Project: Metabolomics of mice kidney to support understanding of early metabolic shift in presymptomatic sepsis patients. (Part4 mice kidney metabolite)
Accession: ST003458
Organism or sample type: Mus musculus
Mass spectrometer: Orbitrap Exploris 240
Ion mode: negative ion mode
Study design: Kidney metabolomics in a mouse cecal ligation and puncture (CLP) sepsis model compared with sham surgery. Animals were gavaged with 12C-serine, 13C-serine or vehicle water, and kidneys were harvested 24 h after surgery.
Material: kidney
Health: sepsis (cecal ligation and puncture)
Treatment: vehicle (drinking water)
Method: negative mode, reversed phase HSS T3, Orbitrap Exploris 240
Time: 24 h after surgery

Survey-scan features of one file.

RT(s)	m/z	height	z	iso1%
65	270.900	3.4e6	-	-
65	264.934	3.3e6	-	-
65	180.973	2.9e6	-	-
65	254.926	2.8e6	-	-
65	338.888	2.2e6	-	-
65	316.948	2.0e6	-	-
65	354.862	1.8e6	-	-
65	322.914	1.3e6	-	-
65	180.931	1.1e6	-	-
65	196.947	1.0e6	-	-
65	186.939	8.9e5	-	-
65	232.944	8.4e5	-	-
65	216.928	5.7e5	-	-
66	102.957	2.8e6	-	-
66	238.932	6.9e5	-	-
67	92.928	3.6e6	-	-
67	94.925	2.5e6	-	-
67	154.928	1.1e6	-	-
67	160.842	1.7e7	1	2
67	215.033	1.6e7	-	-
67	164.836	5.1e6	1	3
67	205.840	1.0e6	-	-
67	158.847	9.4e5	-	-
67	239.017	9.0e5	-	-
67	172.842	7.3e5	-	-
67	174.839	6.1e5	-	-
68	197.808	7.0e7	1	2
68	195.811	5.6e7	1	2
68	201.802	6.6e6	-	-
68	225.062	3.9e6	1	8
68	193.816	3.2e6	-	-
68	104.035	3.1e6	1	3
68	271.004	2.1e6	-	-
68	179.056	1.7e6	1	8
68	202.079	1.7e6	1	16
68	181.966	1.4e6	-	-
68	132.868	1.3e6	-	-
68	207.837	1.1e6	-	-
68	134.865	9.6e5	-	-
68	171.006	8.7e5	-	-
69	124.007	3.1e7	1	2
69	132.030	6.0e6	1	4
69	110.985	5.2e6	-	-
69	78.959	4.3e6	-	-
69	154.062	2.4e6	1	7
69	96.970	2.2e6	-	-
69	249.022	1.7e6	-	-
69	286.978	9.1e5	-	-
69	131.046	8.6e5	-	-
69	193.035	7.5e6	1	7
69	271.827	1.9e6	-	-
69	273.824	1.7e6	-	-
69	235.850	1.6e6	-	-
69	237.847	1.1e6	-	-
69	275.821	5.5e5	-	-
70	191.020	1.1e6	-	-
70	143.952	9.0e5	-	-
71	231.932	2.1e7	-	-
71	187.942	1.8e7	-	-
71	232.931	2.3e6	1	18
71	188.942	1.9e6	1	18
71	229.937	1.1e6	1	6
71	157.931	1.1e6	-	-
71	185.947	9.2e5	-	-
71	175.942	6.9e5	-	-
71	233.930	5.8e5	-	-
71	195.051	3.5e7	1	7
71	324.094	5.9e6	-	-
71	177.041	6.8e5	-	-
72	118.051	3.8e6	1	4
72	124.991	2.2e6	1	3
72	145.062	1.7e6	1	5
72	74.025	8.4e5	-	-
73	173.104	6.1e6	1	6
73	175.072	4.0e6	1	8
73	131.083	1.8e6	-	-
73	165.041	3.6e6	1	6
73	245.043	1.5e6	1	8
73	219.062	7.9e5	1	8
74	146.046	2.6e7	1	5
74	383.100	2.1e6	1	13
74	128.035	1.9e6	1	6
74	353.090	9.5e5	-	-
74	102.056	9.3e5	1	6
74	381.085	7.9e5	-	-
74	367.105	7.8e5	1	13
74	300.040	6.0e5	-	-
74	151.077	5.4e5	-	-
74	126.905	7.7e6	-	-
74	215.033	2.9e6	1	7
74	325.095	1.6e6	1	11
74	385.116	1.4e6	-	-
74	355.105	1.3e6	-	-
74	323.079	1.1e6	-	-
74	369.121	9.5e5	1	18
74	224.804	7.2e5	-	-
74	94.981	6.9e5	-	-
75	135.030	4.1e6	1	4
75	217.048	2.7e6	1	7
75	68.996	2.2e6	-	-
75	232.094	5.7e5	1	11
76	139.985	1.4e7	1	3
76	339.110	6.8e5	-	-
77	181.072	3.8e6	1	7
77	151.061	2.1e6	1	5
77	179.056	1.8e6	-	-
77	194.103	1.6e6	1	8
77	197.067	5.4e5	-	-
77	89.024	1.6e6	1	3
79	205.083	1.6e6	1	8
79	215.033	7.5e5	1	6
79	142.999	6.1e5	-	-
79	256.059	2.8e6	-	-
79	161.009	1.4e6	-	-
79	214.997	1.3e6	-	-
79	293.013	1.3e6	-	-
79	258.056	9.0e5	-	-
79	275.002	8.6e5	-	-
79	155.874	7.8e5	-	-
80	365.049	8.8e6	1	10
80	347.038	2.8e6	1	10
80	329.028	1.2e6	-	-
80	149.046	7.4e5	1	6
80	395.096	6.4e5	-	-
80	185.022	1.2e8	1	4
80	371.051	1.5e7	1	9
80	202.079	1.1e6	1	17
80	152.996	7.5e5	-	-
80	78.959	5.6e5	-	-
81	406.112	8.3e6	1	14
81	231.932	7.8e6	-	-
81	187.942	6.5e6	-	-
81	110.985	4.5e6	1	1
81	279.945	1.1e6	1	14
81	492.113	1.1e6	-	-
81	611.000	7.9e5	1	20
81	232.931	7.1e5	1	19
81	188.942	7.0e5	1	16
81	284.947	6.8e5	1	8
82	132.868	8.0e5	-	-
82	422.107	7.6e5	1	14
82	134.865	6.5e5	-	-
82	157.037	1.8e6	1	6
82	309.887	1.1e6	-	-
82	152.986	8.7e5	-	-
82	311.884	7.4e5	-	-
83	68.996	1.6e6	-	-
83	300.040	6.8e5	1	8
83	334.076	5.5e5	-	-
83	289.116	5.4e5	-	-
84	189.088	1.4e6	1	8
84	215.160	5.7e5	-	-
85	160.842	8.8e5	1	3
85	263.002	5.5e5	1	7
86	273.910	1.2e6	-	-
86	275.907	6.0e5	-	-
88	302.147	8.0e5	1	10
88	231.932	3.5e6	-	-
88	256.059	3.3e6	1	9
88	187.942	3.0e6	-	-
88	160.062	2.6e6	1	6
88	334.076	2.2e6	1	10
88	159.078	1.5e6	1	6
88	219.099	5.8e5	-	-
88	380.167	5.7e5	-	-
89	87.009	1.4e6	1	3
89	308.099	9.8e5	1	12
90	149.046	7.0e5	1	6
91	273.910	1.4e6	1	5
91	155.874	7.9e5	-	-
91	237.934	7.7e5	1	5
91	157.872	5.6e5	-	-
93	225.897	8.4e5	1	3
93	135.902	6.4e5	-	-
93	125.873	6.4e5	-	-
93	215.869	6.3e5	-	-
93	88.040	4.1e6	1	3
93	130.062	1.4e6	1	4
93	189.088	8.3e5	-	-
94	112.986	5.1e6	-	-
94	173.009	1.4e6	1	6
94	99.009	7.4e5	-	-
95	305.013	4.0e6	1	9
95	226.996	3.1e6	1	7
95	166.018	4.3e6	1	4
95	290.088	9.8e5	1	11
96	115.004	1.4e6	1	4
97	133.014	1.1e7	1	5
103	225.897	1.2e6	-	-
103	215.869	1.2e6	-	-
103	125.873	1.1e6	1	2
103	217.866	7.7e5	1	3
108	254.982	7.9e6	1	6
108	358.209	7.4e5	1	16
110	332.068	3.9e6	1	12
110	288.078	8.1e5	1	11
110	217.004	8.0e5	1	4
110	378.073	7.6e5	1	13
110	403.141	5.9e5	-	-
111	260.994	1.0e6	-	-
112	145.931	1.7e6	1	2
113	235.926	1.8e6	1	5
115	203.104	2.6e6	1	8
115	208.028	1.2e6	1	6
115	327.969	7.5e5	1	9
116	178.978	7.5e5	-	-
116	206.973	6.9e5	-	-
118	224.023	1.2e6	1	7
119	100.934	6.7e5	-	-
123	225.897	1.5e6	1	4
123	215.869	1.5e6	1	2
123	125.873	1.4e6	1	2
123	135.902	1.3e6	1	1
123	205.840	5.6e5	1	2
124	89.024	2.9e6	-	-
125	171.947	5.9e5	-	-
126	89.024	3.2e7	1	3
126	243.968	4.6e6	-	-
126	187.042	2.9e6	1	6
126	231.967	2.7e6	1	4
126	173.963	7.7e5	-	-
126	186.046	6.9e5	-	-
126	244.968	5.4e5	1	16
126	227.937	5.4e5	-	-
127	231.099	9.0e5	1	11
129	210.044	6.1e5	1	6
133	217.119	8.7e5	1	10
136	100.934	8.5e5	-	-
138	215.868	1.5e6	1	2
140	145.931	2.0e6	-	-
141	396.012	1.6e6	1	17
141	292.966	1.3e6	-	-
141	231.932	1.3e6	-	-
141	187.942	1.1e6	-	-
141	68.996	8.6e5	-	-
141	148.044	7.3e5	1	6
144	100.934	1.0e6	-	-
150	178.978	7.5e5	-	-
150	206.973	6.2e5	-	-
151	111.020	1.9e6	1	5
152	215.868	2.2e6	1	2
152	207.837	8.5e5	1	2
152	205.840	7.9e5	-	-
152	125.873	2.0e6	1	2
157	252.900	1.4e6	1	3
157	262.929	9.8e5	1	7
157	288.877	7.8e5	1	6
158	128.035	1.6e6	1	6
164	258.182	1.3e6	1	13
167	100.934	5.8e5	-	-
171	68.996	7.4e5	-	-
172	287.926	2.7e6	1	8
172	297.955	1.3e6	1	9
172	307.984	8.1e5	1	10
177	100.934	1.8e6	-	-
177	129.936	5.7e5	-	-
183	245.114	6.5e5	1	10
185	187.109	9.1e5	1	9
191	248.950	7.7e5	1	8
198	89.024	5.5e5	-	-
207	100.934	9.4e5	-	-
211	197.902	6.0e5	1	2
214	173.093	5.5e5	1	9
217	100.934	5.8e5	-	-
222	100.934	6.2e5	-	-
223	145.931	1.9e6	-	-
223	207.931	8.4e5	1	3
227	167.021	6.3e5	1	6
231	275.010	1.3e6	-	-
231	360.099	1.1e6	1	16
231	68.996	7.5e5	-	-
236	100.934	1.4e6	-	-
236	129.936	5.9e5	-	-
236	205.840	5.7e5	-	-
242	285.073	1.7e6	-	-
242	380.224	1.4e6	1	13
242	426.230	8.2e5	1	17
247	225.897	2.3e6	-	-
247	215.869	1.7e6	1	2
247	227.894	7.6e5	1	3
248	235.926	2.4e6	1	5
248	135.902	2.0e6	-	-
248	137.899	6.3e5	-	-
249	145.931	2.8e6	1	2
250	275.010	2.1e6	-	-
252	360.099	6.0e6	1	16
252	406.104	2.4e6	1	19
252	491.194	1.9e6	1	22
252	231.020	1.2e6	1	4
252	316.109	1.2e6	1	14
252	276.018	1.0e6	1	8
252	445.188	1.0e6	1	21
253	89.024	6.4e5	-	-
255	89.024	6.3e5	-	-
256	217.119	9.6e5	1	11
257	145.931	2.1e6	-	-
257	135.031	9.7e6	1	6
257	206.973	6.7e5	1	6
257	178.978	6.0e5	-	-
259	117.019	6.2e5	1	5
260	175.025	5.7e5	1	7
261	225.897	1.5e6	1	4
261	215.869	1.0e6	1	2
262	125.873	8.9e5	1	2
264	262.087	2.2e6	1	10
264	218.067	8.2e5	1	8
265	217.119	1.0e7	1	10
265	231.932	2.0e6	-	-
265	180.067	1.7e6	1	11
265	187.942	1.6e6	-	-
265	68.996	1.5e6	1	2
266	286.189	1.4e6	1	11
269	225.897	1.1e6	-	-
269	135.902	9.3e5	1	2
269	215.868	6.7e5	-	-
269	125.873	5.9e5	-	-
270	263.023	8.3e5	1	10
271	103.040	5.5e6	-	-
271	237.934	2.1e6	1	5
271	227.905	2.1e6	1	3
271	247.962	1.7e6	1	6
271	215.073	1.6e6	1	8
271	259.999	1.2e6	1	7
271	68.996	1.2e6	-	-
272	369.099	5.8e5	1	12
274	151.026	9.5e6	1	6
274	245.114	1.3e6	1	11
274	265.019	5.4e5	1	8
275	258.146	7.2e5	1	10
276	112.986	5.2e6	-	-
276	279.039	3.2e6	1	10
276	231.135	1.4e6	1	12
277	357.055	6.8e6	1	12
277	243.062	5.3e6	1	9
277	367.927	9.9e5	1	11
277	306.058	9.5e5	1	9
277	359.109	9.4e5	1	18
277	387.985	9.0e5	1	13
277	377.956	8.3e5	1	12
277	289.068	7.1e5	1	11
277	115.040	5.6e5	1	7
278	219.081	6.1e5	1	8
278	103.040	9.7e5	-	-
280	245.114	7.4e6	1	11
280	336.168	1.1e6	1	16
280	89.024	5.7e5	-	-
280	336.060	1.2e6	1	11
281	258.146	2.3e6	1	11
282	652.343	9.0e5	1	33
282	225.897	8.5e5	-	-
282	135.902	7.3e5	1	2
283	215.869	5.6e5	-	-
284	258.182	7.0e5	1	12
285	161.046	7.6e6	1	7
285	249.934	1.4e6	-	-
285	143.035	1.0e6	1	8
285	99.045	8.9e5	1	5
286	231.135	3.9e6	1	11
286	292.167	1.1e6	1	16
286	356.000	7.1e5	1	14
289	337.044	6.6e5	1	11
290	225.897	1.2e6	1	3
290	135.902	1.1e6	1	1
290	215.869	8.5e5	1	2
290	125.873	7.5e5	-	-
291	235.926	1.6e6	1	5
293	304.151	6.0e5	-	-
296	259.130	1.4e6	1	12
296	341.060	1.4e6	1	13
296	227.067	9.2e5	1	9
296	361.961	8.4e5	1	11
296	371.990	7.7e5	1	13
296	351.932	6.5e5	1	10
296	263.044	6.3e5	1	9
298	206.973	6.9e5	-	-
298	178.978	6.7e5	1	4
300	237.088	1.2e6	1	12
300	336.018	1.1e6	-	-
300	325.989	8.3e5	-	-
301	201.124	4.9e6	1	10
301	346.047	1.3e6	1	14
301	496.241	7.5e5	1	27
302	286.188	6.3e6	1	12
303	259.130	1.1e7	1	12
303	381.066	6.3e6	1	14
303	112.986	6.1e6	-	-
303	320.173	1.0e6	1	11
304	267.073	3.0e7	1	11
304	325.108	4.7e6	1	12
304	535.154	2.2e6	1	26
304	628.152	2.1e6	1	28
304	330.069	1.4e6	1	11
304	303.050	1.3e6	1	9
304	202.079	6.1e5	1	16
304	89.024	5.7e5	-	-
304	360.071	9.8e6	1	12
308	187.109	1.2e6	1	7
308	432.124	6.1e5	1	17
308	201.125	5.7e6	1	10
308	346.047	1.2e6	1	12
